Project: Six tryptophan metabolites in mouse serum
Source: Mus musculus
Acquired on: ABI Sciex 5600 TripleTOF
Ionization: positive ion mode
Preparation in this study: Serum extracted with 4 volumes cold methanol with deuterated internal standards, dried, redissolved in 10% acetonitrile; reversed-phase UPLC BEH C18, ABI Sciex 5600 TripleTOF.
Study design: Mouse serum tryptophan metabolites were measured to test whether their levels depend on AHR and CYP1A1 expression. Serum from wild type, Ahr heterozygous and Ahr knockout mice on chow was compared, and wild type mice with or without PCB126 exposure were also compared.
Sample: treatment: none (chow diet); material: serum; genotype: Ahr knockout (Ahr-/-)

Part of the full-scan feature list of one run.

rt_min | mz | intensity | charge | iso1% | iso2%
7.90 | 223.133 | 2.3e2 | - | - | -
7.90 | 967.580 | 2.0e2 | - | - | -
7.90 | 996.258 | 1.9e2 | - | - | -
7.90 | 948.562 | 1.9e2 | - | - | -
7.90 | 236.167 | 1.9e2 | - | - | -
7.90 | 789.492 | 1.4e2 | - | - | -
7.90 | 913.534 | 1.4e2 | - | - | -
7.90 | 882.533 | 1.2e2 | - | - | -
7.94 | 597.346 | 7.3e2 | - | - | -
7.94 | 904.548 | 1.5e2 | - | - | -
7.94 | 997.598 | 1.1e2 | - | - | -
7.99 | 279.122 | 1.3e2 | - | - | -
8.03 | 546.247 | 5.1e2 | - | - | -
8.03 | 186.222 | 4.8e2 | - | - | -
8.03 | 540.231 | 2.6e2 | - | - | -
8.03 | 493.263 | 1.9e2 | - | - | -
8.03 | 971.576 | 1.9e2 | - | - | -
8.03 | 952.580 | 1.6e2 | - | - | -
8.03 | 82.996 | 7.5e1 | - | - | -
8.07 | 990.603 | 1.2e2 | - | - | -
8.16 | 195.100 | 1.3e3 | - | - | -
8.16 | 271.155 | 9.4e2 | - | - | -
8.16 | 405.247 | 4.7e2 | 1 | 23 | -
8.16 | 351.017 | 3.6e2 | - | - | -
8.16 | 227.129 | 3.6e2 | - | - | -
8.16 | 109.101 | 3.1e2 | - | - | -
8.16 | 155.107 | 2.8e2 | - | - | -
8.16 | 981.366 | 1.8e2 | - | - | -
8.16 | 229.141 | 1.7e2 | - | - | -
8.16 | 297.168 | 1.7e2 | - | - | -
8.16 | 994.598 | 1.6e2 | - | - | -
8.16 | 990.011 | 1.5e2 | - | - | -
8.20 | 267.120 | 1.1e3 | - | - | -
8.20 | 532.293 | 9.9e2 | 1 | 27 | -
8.20 | 641.372 | 8.1e2 | - | - | -
8.20 | 367.022 | 4.9e2 | - | - | -
8.20 | 416.996 | 4.0e2 | - | - | -
8.20 | 332.180 | 4.0e2 | - | - | -
8.20 | 962.591 | 3.7e2 | - | - | -
8.20 | 215.126 | 3.6e2 | - | - | -
8.20 | 480.281 | 3.6e2 | - | - | -
8.20 | 963.210 | 3.6e2 | - | - | -
8.20 | 518.355 | 3.3e2 | - | - | -
8.20 | 323.060 | 2.9e2 | - | - | -
8.20 | 501.327 | 2.8e2 | - | - | -
8.20 | 636.418 | 2.7e2 | - | - | -
8.20 | 890.527 | 2.4e2 | - | - | -
8.20 | 151.112 | 2.3e2 | - | - | -
8.20 | 163.076 | 1.9e2 | - | - | -
8.20 | 241.142 | 1.8e2 | - | - | -
8.20 | 925.574 | 1.7e2 | - | - | -
8.20 | 195.912 | 1.3e2 | - | - | -
8.20 | 124.086 | 1.2e2 | - | - | -
8.20 | 953.844 | 1.0e2 | - | - | -
8.25 | 283.151 | 6.8e2 | - | - | -
8.25 | 313.163 | 6.7e2 | - | - | -
8.29 | 112.955 | 6.7e2 | - | - | -
8.29 | 273.171 | 3.2e2 | - | - | -
8.29 | 537.288 | 2.3e2 | - | - | -
8.29 | 389.271 | 1.7e2 | - | - | -
8.29 | 126.962 | 1.1e2 | - | - | -
8.29 | 149.023 | 9.5e1 | - | - | -
8.29 | 97.968 | 8.6e1 | - | - | -
8.33 | 239.088 | 1.1e2 | - | - | -
8.33 | 820.872 | 9.8e1 | - | - | -
8.33 | 159.963 | 7.7e1 | - | - | -
8.38 | 567.336 | 1.2e3 | 1 | 33 | 9
8.38 | 249.110 | 9.1e2 | - | - | -
8.38 | 685.398 | 3.5e2 | - | - | -
8.38 | 213.110 | 3.1e2 | - | - | -
8.38 | 545.353 | 2.9e2 | - | - | -
8.38 | 279.094 | 1.2e2 | - | - | -
8.42 | 562.379 | 2.7e2 | - | - | -
8.46 | 449.273 | 6.3e2 | - | - | -
8.46 | 536.265 | 1.5e2 | - | - | -
8.51 | 478.263 | 1.0e3 | - | - | -
8.51 | 500.269 | 4.7e2 | - | - | -
8.51 | 482.258 | 3.4e2 | - | - | -
8.51 | 186.956 | 2.5e2 | - | - | -
8.51 | 211.097 | 2.4e2 | - | - | -
8.51 | 392.287 | 1.1e2 | - | - | -
8.55 | 581.315 | 2.6e2 | - | - | -
8.55 | 327.139 | 1.5e2 | - | - | -
8.59 | 211.133 | 1.2e3 | - | - | -
8.59 | 327.178 | 1.2e3 | - | - | -
8.59 | 266.128 | 1.1e3 | - | - | -
8.59 | 331.209 | 9.7e2 | - | - | -
8.59 | 493.299 | 8.7e2 | - | - | -
8.59 | 273.902 | 7.3e2 | - | - | -
8.59 | 298.071 | 7.0e2 | - | - | -
8.59 | 530.282 | 1.9e2 | - | - | -
8.59 | 235.169 | 1.2e2 | - | - | -
8.63 | 274.996 | 8.4e2 | - | - | -
8.63 | 293.136 | 8.0e2 | - | - | -
8.63 | 153.091 | 7.7e2 | - | - | -
8.63 | 831.347 | 7.7e2 | - | - | -
8.63 | 274.916 | 6.5e2 | - | - | -
8.63 | 305.071 | 6.3e2 | - | - | -
8.63 | 552.261 | 6.0e2 | - | - | -
8.63 | 344.099 | 5.9e2 | - | - | -
8.63 | 233.542 | 5.6e2 | - | - | -
8.63 | 55.934 | 1.9e2 | - | - | -
8.63 | 161.096 | 1.8e2 | - | - | -
8.63 | 108.081 | 1.3e2 | - | - | -
8.68 | 253.144 | 9.0e2 | - | - | -
8.68 | 295.152 | 5.3e2 | - | - | -
8.72 | 821.362 | 2.4e2 | - | - | -
8.76 | 655.389 | 9.0e2 | - | - | -
8.76 | 376.117 | 3.6e2 | - | - | -
8.76 | 171.991 | 1.0e2 | - | - | -
8.81 | 313.163 | 1.4e3 | - | - | -
8.81 | 273.171 | 1.1e3 | - | - | -
8.81 | 339.187 | 5.7e2 | - | - | -
8.81 | 650.433 | 4.6e2 | - | - | -
8.81 | 193.121 | 3.0e2 | - | - | -
8.81 | 191.103 | 3.0e2 | - | - | -
8.81 | 89.939 | 2.6e2 | - | - | -
8.81 | 82.996 | 1.3e2 | - | - | -
8.81 | 184.057 | 9.8e1 | - | - | -
8.85 | 126.961 | 1.3e2 | - | - | -
8.85 | 310.114 | 1.1e2 | - | - | -
8.89 | 537.323 | 9.6e2 | - | - | -
8.89 | 209.117 | 8.7e2 | - | - | -
8.89 | 249.110 | 3.2e2 | - | - | -
8.89 | 56.012 | 1.7e2 | - | - | -
8.89 | 186.223 | 1.6e2 | - | - | -
8.89 | 84.994 | 1.1e2 | - | - | -
8.94 | 158.961 | 1.3e3 | - | - | -
8.94 | 255.157 | 5.3e2 | - | - | -
8.94 | 355.176 | 2.7e2 | - | - | -
8.94 | 236.941 | 1.7e2 | - | - | -
8.98 | 699.415 | 5.0e2 | - | - | -
8.98 | 361.201 | 3.9e2 | - | - | -
8.98 | 551.305 | 2.1e2 | - | - | -
8.98 | 143.959 | 1.1e2 | - | - | -
8.98 | 182.962 | 8.7e1 | - | - | -
8.98 | 245.078 | 7.6e1 | - | - | -
9.02 | 297.168 | 3.1e2 | - | - | -
9.02 | 208.944 | 2.9e2 | - | - | -
9.02 | 419.262 | 2.3e2 | - | - | -
9.02 | 128.951 | 1.6e2 | - | - | -
9.02 | 68.994 | 1.3e2 | - | - | -
9.07 | 581.351 | 6.2e2 | - | - | -
9.15 | 287.612 | 6.1e2 | - | - | -
9.15 | 613.244 | 4.0e2 | 1 | 25 | -
9.15 | 383.215 | 2.9e2 | - | - | -
9.15 | 559.368 | 2.8e2 | - | - | -
9.15 | 300.217 | 2.2e2 | - | - | -
9.15 | 139.111 | 2.1e2 | - | - | -
9.15 | 341.160 | 1.8e2 | - | - | -
9.15 | 355.109 | 1.4e2 | - | - | -
9.15 | 285.170 | 1.1e2 | - | - | -
9.15 | 239.164 | 1.1e2 | - | - | -
9.15 | 235.132 | 7.5e1 | - | - | -
9.20 | 281.137 | 1.0e3 | 1 | 15 | -
9.20 | 483.283 | 4.7e2 | - | - | -
9.20 | 309.130 | 2.9e2 | - | - | -
9.20 | 241.143 | 2.4e2 | - | - | -
9.20 | 259.154 | 2.1e2 | - | - | -
9.20 | 296.117 | 1.6e2 | - | - | -
9.20 | 290.182 | 1.4e2 | - | - | -
9.20 | 98.961 | 1.0e2 | - | - | -
9.20 | 380.739 | 9.4e1 | - | - | -
9.24 | 55.009 | 1.5e2 | - | - | -
9.24 | 465.264 | 1.2e2 | - | - | -
9.24 | 221.153 | 8.6e1 | - | - | -
9.28 | 625.375 | 5.0e2 | - | - | -
9.28 | 281.171 | 3.1e2 | - | - | -
9.28 | 874.981 | 2.5e2 | - | - | -
9.28 | 532.293 | 2.4e2 | - | - | -
9.28 | 875.229 | 2.1e2 | - | - | -
9.33 | 854.218 | 6.9e2 | - | - | -
9.33 | 853.967 | 6.3e2 | - | - | -
9.33 | 918.508 | 5.6e2 | - | - | -
9.33 | 853.846 | 5.6e2 | - | - | -
9.33 | 759.306 | 5.4e2 | - | - | -
9.33 | 759.084 | 4.7e2 | - | - | -
9.33 | 442.316 | 4.7e2 | - | - | -
9.33 | 759.194 | 4.4e2 | - | - | -
9.33 | 918.630 | 4.4e2 | - | - | -
9.33 | 327.142 | 4.3e2 | - | - | -
9.33 | 286.612 | 4.0e2 | - | - | -
9.33 | 325.162 | 3.7e2 | - | - | -
9.33 | 551.202 | 3.5e2 | - | - | -
9.33 | 918.259 | 2.9e2 | - | - | -
9.33 | 853.717 | 2.8e2 | - | - | -
9.33 | 759.420 | 2.6e2 | - | - | -
9.33 | 119.085 | 2.5e2 | - | - | -
9.33 | 598.209 | 1.8e2 | - | - | -
9.33 | 696.234 | 1.5e2 | - | - | -
9.33 | 71.929 | 1.3e2 | - | - | -
9.33 | 223.132 | 1.3e2 | - | - | -
9.37 | 273.169 | 8.9e2 | - | - | -
9.37 | 276.104 | 8.4e2 | 2 | 57 | -
9.37 | 450.266 | 4.8e2 | 1 | 30 | -
9.37 | 549.274 | 3.4e2 | 2 | 61 | -
9.37 | 285.110 | 3.2e2 | - | - | -
9.37 | 524.743 | 3.2e2 | 2 | 67 | -
9.37 | 486.288 | 3.2e2 | - | - | -
9.37 | 828.899 | 2.7e2 | - | - | -
9.37 | 290.149 | 2.5e2 | - | - | -
9.37 | 645.263 | 2.2e2 | - | - | -
9.37 | 822.385 | 2.1e2 | - | - | -
9.37 | 683.380 | 2.0e2 | - | - | -
9.37 | 478.756 | 2.0e2 | - | - | -
9.37 | 331.208 | 1.4e2 | - | - | -
9.37 | 358.200 | 1.2e2 | - | - | -
9.41 | 307.126 | 1.3e3 | 2 | 29 | -
9.41 | 296.617 | 1.3e3 | 1 | 19 | -
9.41 | 407.279 | 1.2e3 | - | - | -
9.41 | 800.399 | 1.0e3 | 2 | 114 | -
9.41 | 553.747 | 9.0e2 | 1 | 52 | -
9.41 | 811.386 | 8.9e2 | 2 | 68 | -
9.41 | 353.248 | 8.7e2 | - | - | -
9.41 | 628.248 | 8.4e2 | 1 | 39 | -
9.41 | 544.258 | 7.7e2 | 2 | 63 | -
9.41 | 298.139 | 7.5e2 | 2 | 35 | -
9.41 | 308.125 | 7.4e2 | 2 | 24 | -
9.41 | 784.934 | 7.3e2 | 2 | 92 | -
9.41 | 535.275 | 7.1e2 | 2 | 38 | -
9.41 | 267.098 | 6.0e2 | 2 | 33 | -
9.41 | 277.626 | 5.4e2 | 2 | 42 | -
9.41 | 527.290 | 5.3e2 | - | - | -
9.41 | 486.636 | 5.2e2 | - | - | -
9.41 | 669.400 | 5.1e2 | - | - | -
9.41 | 369.189 | 5.1e2 | - | - | -
9.41 | 534.254 | 5.0e2 | 2 | 39 | -
9.41 | 802.399 | 4.9e2 | - | - | -
9.41 | 795.930 | 4.9e2 | 2 | 68 | -
9.41 | 654.270 | 4.8e2 | - | - | -
9.41 | 610.240 | 4.4e2 | 1 | 41 | -
9.41 | 520.269 | 4.3e2 | - | - | -
9.41 | 545.724 | 4.3e2 | - | - | -
9.41 | 822.881 | 4.1e2 | - | - | -
9.41 | 806.917 | 3.9e2 | - | - | -
9.41 | 637.196 | 3.7e2 | 1 | 50 | -
9.41 | 557.252 | 3.6e2 | - | - | -
9.41 | 546.785 | 3.4e2 | - | - | -
9.41 | 504.764 | 3.4e2 | - | - | -
9.41 | 545.015 | 3.3e2 | - | - | -
9.41 | 288.113 | 3.2e2 | 2 | 39 | -
9.41 | 813.893 | 3.0e2 | - | - | -
9.41 | 565.236 | 2.8e2 | - | - | -
9.41 | 816.340 | 2.8e2 | - | - | -
9.41 | 413.267 | 2.8e2 | - | - | -
9.41 | 792.918 | 2.8e2 | - | - | -
9.41 | 561.728 | 2.8e2 | - | - | -
9.41 | 337.252 | 2.6e2 | - | - | -
9.41 | 563.235 | 2.5e2 | - | - | -
9.41 | 287.115 | 2.5e2 | - | - | -
9.41 | 826.855 | 2.4e2 | - | - | -
9.41 | 552.203 | 2.3e2 | - | - | -
9.41 | 584.076 | 2.1e2 | - | - | -
9.41 | 309.202 | 1.8e2 | - | - | -
9.41 | 269.640 | 1.4e2 | - | - | -
9.41 | 373.186 | 1.3e2 | - | - | -
9.41 | 267.157 | 1.2e2 | - | - | -
9.41 | 487.301 | 1.1e2 | - | - | -
9.46 | 306.124 | 5.7e2 | - | - | -
9.46 | 535.269 | 4.8e2 | 2 | 56 | -
9.46 | 279.156 | 4.5e2 | - | - | -
9.46 | 237.148 | 4.2e2 | - | - | -
9.46 | 773.944 | 4.1e2 | 2 | 102 | -
9.46 | 507.312 | 3.6e2 | - | - | -
9.46 | 285.613 | 3.2e2 | - | - | -
9.46 | 503.288 | 2.8e2 | - | - | -
9.46 | 346.197 | 2.7e2 | - | - | -
9.46 | 569.714 | 2.4e2 | - | - | -
9.46 | 538.785 | 2.3e2 | - | - | -
9.46 | 622.231 | 2.1e2 | - | - | -
9.46 | 522.894 | 1.9e2 | - | - | -
9.46 | 295.613 | 1.9e2 | - | - | -
9.50 | 251.125 | 9.1e2 | - | - | -
9.50 | 541.747 | 5.9e2 | - | - | -
9.50 | 211.132 | 4.2e2 | - | - | -
9.54 | 201.112 | 1.2e3 | - | - | -
9.54 | 341.194 | 6.8e2 | - | - | -
9.54 | 567.195 | 5.4e2 | - | - | -
9.54 | 549.305 | 4.4e2 | - | - | -
9.54 | 460.248 | 2.8e2 | - | - | -
9.54 | 553.237 | 2.0e2 | - | - | -
9.58 | 215.127 | 2.7e2 | - | - | -
9.63 | 355.108 | 1.3e3 | - | - | -
9.63 | 829.371 | 7.4e2 | - | - | -
9.63 | 827.360 | 5.1e2 | - | - | -
9.63 | 317.090 | 4.8e2 | - | - | -
9.63 | 288.039 | 3.5e2 | - | - | -
9.63 | 713.428 | 3.2e2 | - | - | -
9.63 | 307.152 | 2.4e2 | - | - | -
9.63 | 831.369 | 2.3e2 | - | - | -
9.67 | 607.309 | 9.1e2 | - | - | -
9.67 | 551.340 | 7.2e2 | - | - | -
9.67 | 568.200 | 5.8e2 | - | - | -
9.67 | 335.126 | 5.1e2 | - | - | -
9.67 | 460.254 | 5.1e2 | 1 | 44 | -
9.67 | 484.274 | 4.2e2 | - | - | -
9.67 | 552.230 | 4.1e2 | - | - | -
9.67 | 217.106 | 3.9e2 | - | - | -
9.67 | 122.963 | 2.8e2 | - | - | -
9.67 | 368.210 | 2.7e2 | - | - | -
9.67 | 309.206 | 2.2e2 | - | - | -
9.67 | 186.957 | 1.9e2 | - | - | -
9.67 | 143.959 | 1.6e2 | - | - | -
9.71 | 531.308 | 1.1e3 | - | - | -
9.71 | 596.368 | 3.3e2 | - | - | -
9.71 | 567.312 | 3.2e2 | - | - | -
9.71 | 117.934 | 2.7e2 | - | - | -
9.71 | 512.270 | 2.6e2 | - | - | -
9.71 | 513.281 | 2.0e2 | - | - | -
9.71 | 387.250 | 1.8e2 | - | - | -
9.71 | 341.094 | 1.8e2 | - | - | -
9.76 | 532.302 | 4.6e2 | - | - | -
9.76 | 317.146 | 3.3e2 | - | - | -
9.76 | 369.191 | 2.5e2 | - | - | -
9.76 | 549.188 | 2.5e2 | - | - | -
9.76 | 333.891 | 2.3e2 | - | - | -
9.76 | 381.556 | 1.9e2 | - | - | -
9.76 | 235.132 | 1.2e2 | - | - | -
9.80 | 312.087 | 1.1e3 | - | - | -
9.80 | 263.125 | 7.1e2 | - | - | -
9.80 | 223.134 | 6.3e2 | - | - | -
9.80 | 608.224 | 4.5e2 | - | - | -
9.80 | 590.210 | 4.4e2 | - | - | -
9.80 | 241.142 | 3.6e2 | - | - | -
9.80 | 786.595 | 3.5e2 | - | - | -
9.80 | 355.172 | 3.1e2 | - | - | -
9.80 | 611.229 | 3.1e2 | - | - | -
9.80 | 309.173 | 2.4e2 | - | - | -
9.80 | 297.117 | 1.7e2 | - | - | -
9.80 | 315.179 | 1.6e2 | - | - | -
9.80 | 323.147 | 1.1e2 | - | - | -
9.84 | 932.070 | 5.8e2 | - | - | -
9.84 | 931.966 | 5.2e2 | - | - | -
9.84 | 932.173 | 4.4e2 | - | - | -
9.84 | 313.145 | 2.0e2 | - | - | -
9.84 | 279.097 | 1.9e2 | - | - | -
9.84 | 163.075 | 1.9e2 | - | - | -
9.84 | 171.101 | 1.5e2 | - | - | -
9.84 | 108.081 | 1.4e2 | - | - | -
9.84 | 72.937 | 1.2e2 | - | - | -
9.84 | 195.911 | 1.2e2 | - | - | -
9.84 | 249.186 | 1.2e2 | - | - | -
9.84 | 373.225 | 8.1e1 | - | - | -
9.89 | 595.368 | 5.6e2 | - | - | -
9.89 | 229.143 | 4.5e2 | - | - | -
9.89 | 371.260 | 4.3e2 | - | - | -
9.89 | 787.607 | 3.6e2 | - | - | -
9.89 | 373.186 | 3.5e2 | - | - | -
9.89 | 413.178 | 3.3e2 | - | - | -
9.89 | 139.111 | 2.8e2 | - | - | -
9.89 | 296.620 | 2.2e2 | - | - | -
9.89 | 505.306 | 1.9e2 | - | - | -
9.89 | 194.117 | 1.7e2 | - | - | -
9.89 | 98.961 | 1.5e2 | - | - | -
9.89 | 387.745 | 1.3e2 | - | - | -
9.89 | 444.256 | 1.2e2 | - | - | -
9.89 | 190.933 | 1.1e2 | - | - | -
9.89 | 156.965 | 1.0e2 | - | - | -
9.93 | 464.283 | 1.4e3 | - | - | -
9.93 | 488.298 | 1.1e3 | - | - | -
9.93 | 389.255 | 7.8e2 | - | - | -
9.93 | 500.301 | 6.7e2 | 1 | 48 | -
9.93 | 522.285 | 6.2e2 | 1 | 49 | -
9.93 | 639.390 | 4.4e2 | - | - | -
9.93 | 184.058 | 1.6e2 | - | - | -
10.02 | 533.318 | 2.0e2 | - | - | -
10.02 | 387.256 | 1.7e2 | - | - | -
10.06 | 83.997 | 2.4e2 | - | - | -
10.06 | 366.140 | 2.0e2 | - | - | -
10.06 | 55.934 | 9.9e1 | - | - | -
10.06 | 68.993 | 9.7e1 | - | - | -
10.15 | 971.920 | 9.2e2 | 3 | 187 | -
10.15 | 946.477 | 8.0e2 | - | - | -
10.15 | 946.572 | 7.6e2 | - | - | -
10.15 | 860.522 | 4.5e2 | - | - | -
10.15 | 971.811 | 3.8e2 | - | - | -
10.15 | 425.167 | 2.9e2 | - | - | -
10.19 | 932.466 | 1.1e3 | - | - | -
10.19 | 930.869 | 1.1e3 | - | - | -
10.19 | 929.867 | 1.0e3 | - | - | -
10.19 | 846.245 | 9.3e2 | - | - | -
10.19 | 932.365 | 8.6e2 | - | - | -
10.19 | 775.392 | 8.0e2 | - | - | -
10.19 | 775.224 | 7.6e2 | - | - | -
10.19 | 932.266 | 7.1e2 | - | - | -
10.19 | 383.203 | 6.3e2 | - | - | -
10.19 | 315.134 | 5.2e2 | - | - | -
10.19 | 875.227 | 3.6e2 | - | - | -
10.19 | 269.172 | 1.3e2 | - | - | -
10.19 | 84.994 | 1.1e2 | - | - | -
10.23 | 327.178 | 1.1e3 | - | - | -
10.23 | 255.160 | 2.0e2 | - | - | -
10.28 | 295.152 | 1.4e3 | 1 | 12 | -
10.36 | 384.172 | 5.8e2 | - | - | -
10.36 | 464.283 | 4.4e2 | - | - | -
10.36 | 55.007 | 2.0e2 | - | - | -
10.36 | 375.215 | 1.8e2 | - | - | -
10.36 | 251.126 | 1.8e2 | - | - | -
10.36 | 173.080 | 1.7e2 | - | - | -
10.40 | 236.162 | 8.5e2 | - | - | -
